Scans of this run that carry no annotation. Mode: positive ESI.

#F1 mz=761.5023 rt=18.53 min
-----
761.502;34
185.077;6
184.074;100
125.000;13
86.096;15
-----

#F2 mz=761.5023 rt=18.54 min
-----
761.503;42
185.077;8
184.074;100
125.000;11
86.096;13
-----

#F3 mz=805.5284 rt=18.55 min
-----
805.528;100
750.511;4
749.510;16
626.522;3
625.517;9
146.981;7
86.096;6
-----

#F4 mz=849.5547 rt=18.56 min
-----
849.555;100
782.566;3
-----

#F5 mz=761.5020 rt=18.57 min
-----
761.503;54
185.078;5
184.073;100
125.000;11
86.096;14
-----

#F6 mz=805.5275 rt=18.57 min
-----
805.530;100
750.514;3
749.512;13
625.518;5
146.983;3
86.096;7
-----

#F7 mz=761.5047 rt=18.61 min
-----
761.503;33
185.077;6
184.073;100
125.000;11
86.096;15
-----

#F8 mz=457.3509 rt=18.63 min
-----
457.351;100
-----

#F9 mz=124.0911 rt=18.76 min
-----
124.087;100
122.097;16
83.060;4
79.054;2
-----

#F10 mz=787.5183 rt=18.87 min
-----
787.518;54
185.077;6
184.074;100
125.000;14
86.096;14
-----

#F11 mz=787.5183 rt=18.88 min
-----
787.518;100
185.077;6
184.074;86
125.000;10
86.096;12
-----

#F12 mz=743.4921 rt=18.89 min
-----
743.492;100
-----

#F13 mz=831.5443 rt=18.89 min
-----
831.544;100
623.326;1
551.302;1
-----

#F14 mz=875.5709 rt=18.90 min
-----
875.569;100
809.582;1
808.580;1
667.349;1
595.329;1
-----

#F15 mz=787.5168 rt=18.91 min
-----
787.517;100
185.077;3
184.074;45
125.000;5
86.096;6
-----

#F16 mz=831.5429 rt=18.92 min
-----
831.544;100
551.303;1
-----

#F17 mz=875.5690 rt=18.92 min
-----
875.570;100
808.583;1
595.331;1
-----

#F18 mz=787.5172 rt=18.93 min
-----
787.518;100
185.077;2
184.074;39
125.000;4
86.096;4
-----

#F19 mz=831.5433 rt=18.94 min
-----
831.544;100
551.304;1
-----

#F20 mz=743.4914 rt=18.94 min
-----
743.491;100
463.251;1
-----

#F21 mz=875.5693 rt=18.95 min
-----
875.570;100
808.579;1
667.349;1
595.330;1
-----

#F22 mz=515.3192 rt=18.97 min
-----
515.319;100
308.268;1
307.264;3
95.086;1
89.060;1
81.069;1
-----

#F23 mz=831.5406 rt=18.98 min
-----
831.542;100
551.302;1
-----

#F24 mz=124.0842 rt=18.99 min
-----
124.087;100
122.097;17
83.061;5
-----

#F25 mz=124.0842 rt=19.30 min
-----
124.087;100
122.097;13
83.060;5
-----

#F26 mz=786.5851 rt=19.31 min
-----
185.077;6
184.073;100
125.000;14
86.096;14
-----

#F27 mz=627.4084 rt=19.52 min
-----
627.407;100
626.400;7
-----

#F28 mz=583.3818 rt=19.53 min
-----
583.381;100
319.137;4
-----

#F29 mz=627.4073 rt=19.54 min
-----
627.408;100
327.227;4
-----

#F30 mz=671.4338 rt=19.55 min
-----
671.434;100
669.413;3
-----

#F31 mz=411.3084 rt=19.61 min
-----
411.308;100
-----

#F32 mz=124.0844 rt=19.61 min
-----
124.087;100
122.096;20
106.065;2
83.060;5
-----

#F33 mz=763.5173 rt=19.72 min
-----
763.518;100
507.277;1
185.077;1
184.074;3
125.000;1
-----

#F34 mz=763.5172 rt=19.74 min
-----
763.517;100
507.277;1
184.074;2
-----

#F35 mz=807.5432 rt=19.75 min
-----
807.544;100
749.507;1
625.518;1
551.302;1
146.982;1
86.096;1
-----

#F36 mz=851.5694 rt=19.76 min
-----
851.571;100
595.330;1
-----

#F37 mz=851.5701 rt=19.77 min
-----
851.570;100
595.330;1
-----

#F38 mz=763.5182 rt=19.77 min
-----
763.517;100
507.277;1
184.073;2
-----

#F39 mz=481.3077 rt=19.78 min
-----
481.306;100
284.267;1
283.263;5
133.086;1
89.060;1
-----

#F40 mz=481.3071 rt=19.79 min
-----
481.306;100
284.267;1
283.264;5
133.086;1
89.060;1
-----

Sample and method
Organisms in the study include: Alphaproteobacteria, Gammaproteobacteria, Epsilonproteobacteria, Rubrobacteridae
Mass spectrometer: maXis
Method: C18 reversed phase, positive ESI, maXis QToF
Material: bacterial cells
Extract: acetone extract of biomass
Title: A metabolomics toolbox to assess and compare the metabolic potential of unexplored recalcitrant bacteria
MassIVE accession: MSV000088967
